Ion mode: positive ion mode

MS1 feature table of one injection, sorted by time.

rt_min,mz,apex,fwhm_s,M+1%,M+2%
11.68,245.884,5.1e0,5,-,-
11.69,139.995,3.4e1,5,-,-
11.69,560.188,1.3e1,5,-,-
11.69,568.271,7.1e0,3,-,-
11.70,337.284,2.6e1,6,-,-
11.70,125.965,7.1e0,12,-,-
11.70,236.949,4.1e0,4,-,-
11.70,114.015,3.0e0,4,-,-
11.71,507.289,2.9e1,5,-,-
11.71,115.968,2.6e1,5,-,-
11.71,111.978,9.7e0,7,-,-
11.71,114.977,9.6e0,4,-,-
11.71,100.011,8.1e0,6,-,-
11.71,130.008,6.1e0,5,-,-
11.73,471.256,1.4e1,4,-,-
11.73,523.280,1.1e1,3,-,-
11.73,156.980,9.1e0,5,-,-
11.73,124.965,7.1e0,6,-,-
11.73,309.209,7.1e0,4,-,-
11.74,537.296,1.9e1,12,-,-
11.74,101.009,9.0e0,2,-,-
11.74,111.740,4.1e0,4,-,-
11.75,101.510,7.1e0,4,-,-
11.75,186.965,3.2e1,6,-,-
11.75,113.019,2.0e1,9,-,-
11.75,117.968,1.0e1,6,-,-
11.76,579.282,2.5e1,3,-,-
11.76,112.962,9.7e0,9,-,-
11.77,142.992,1.1e1,12,-,-
11.77,145.937,1.0e1,4,-,-
11.77,286.903,5.4e0,8,-,-
11.78,281.070,4.1e0,3,-,-
11.79,101.073,1.1e1,6,-,-
11.79,100.017,9.1e0,5,-,-
11.79,117.964,7.1e0,5,-,-
11.80,141.000,2.3e1,5,-,-
11.80,261.227,1.2e1,5,-,-
11.80,140.468,3.0e0,4,-,-
11.81,128.955,2.4e1,5,-,-
11.81,507.281,1.4e1,4,-,-
